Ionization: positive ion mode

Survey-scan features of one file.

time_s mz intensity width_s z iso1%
919 511.508 1.4e1 7 - -
919 657.620 1.2e1 3 - -
919 142.996 3.8e1 8 - -
919 125.978 1.2e1 7 - -
920 105.956 1.7e1 9 - -
920 178.990 1.0e1 4 - -
920 510.508 3.5e1 12 - -
920 102.133 2.4e1 16 - -
921 284.917 4.6e1 9 - -
921 606.602 3.8e1 3 - -
921 648.641 3.1e1 7 - -
921 478.441 1.1e1 7 - -
921 716.695 9.1e0 4 - -
921 671.644 7.1e0 3 - -
921 539.537 2.2e1 4 - -
921 619.612 2.0e1 7 - -
921 537.529 1.3e1 3 - -
921 185.989 1.2e1 4 - -
921 456.465 1.1e1 8 - -
922 596.618 3.7e1 8 - -
922 508.495 2.9e1 5 - -
922 565.562 2.3e1 3 - -
922 577.554 2.0e1 4 - -
922 138.980 4.1e1 4 - -
922 560.516 2.3e1 5 - -
922 114.016 2.3e1 9 - -
922 521.495 1.4e1 5 - -
923 494.483 2.4e1 4 - -
923 592.584 4.6e1 16 - -
923 604.581 4.1e1 13 - -
923 594.591 3.7e1 6 - -
923 534.499 3.1e1 5 - -
923 695.671 1.7e1 4 - -
923 334.315 1.5e1 4 - -
923 304.903 1.4e1 10 - -
924 506.474 1.8e1 5 - -
924 562.534 4.1e1 7 - -
924 284.922 3.9e1 7 - -
924 563.550 2.2e1 6 - -
924 694.687 2.0e1 4 - -
924 716.205 1.4e1 5 - -
924 247.878 1.0e1 5 - -
925 552.552 4.5e1 14 - -
925 522.507 3.9e1 14 1 49
925 546.505 2.4e1 6 - -
925 537.523 2.2e1 4 - -
925 167.995 1.4e1 8 - -
925 620.627 3.8e1 8 - -
925 602.558 3.0e1 3 - -
925 618.606 2.8e1 5 - -
925 582.590 2.7e1 6 - -
925 117.963 2.2e1 10 - -
925 623.636 1.6e1 3 - -
925 182.194 1.5e1 6 - -
925 673.640 1.3e1 6 - -
925 702.708 1.2e1 3 - -
925 158.979 1.1e1 7 - -
925 685.645 1.1e1 4 - -
926 524.516 4.5e1 7 - -
926 338.348 3.4e1 5 - -
926 568.583 2.8e1 5 - -
926 621.622 2.4e1 3 - -
926 927.233 1.8e1 6 - -
926 456.447 1.4e1 5 - -
926 136.022 9.3e0 6 - -
926 554.433 5.8e0 6 - -
926 550.544 4.7e1 10 1 52
926 608.621 3.7e1 11 - -
926 142.993 3.6e1 12 - -
926 539.530 1.9e1 4 - -
926 535.513 1.9e1 4 - -
926 114.020 1.8e1 9 - -
926 533.499 1.1e1 4 - -
926 124.088 7.1e0 7 - -
927 622.622 3.2e1 4 - -
927 494.476 2.5e1 6 - -
927 607.594 2.4e1 9 - -
927 567.576 2.2e1 6 - -
927 605.579 1.8e1 8 - -
927 547.498 1.4e1 4 - -
927 157.086 9.1e0 6 - -
927 119.962 9.1e0 5 - -
928 145.964 3.8e1 6 - -
928 636.657 3.2e1 6 - -
928 634.627 3.0e1 10 - -
928 646.636 2.4e1 5 - -
928 581.591 2.3e1 4 - -
928 468.458 1.6e1 3 - -
928 601.555 1.5e1 3 - -
928 573.510 1.4e1 6 - -
928 102.093 1.1e1 3 - -
928 604.589 4.0e1 8 - -
928 664.673 3.4e1 8 - -
928 146.985 3.4e1 11 - -
928 526.535 3.1e1 3 - -
928 579.568 2.7e1 8 - -
928 623.622 2.5e1 6 - -
928 691.690 1.3e1 4 - -
928 708.673 1.0e1 4 - -
928 153.968 6.1e0 5 - -
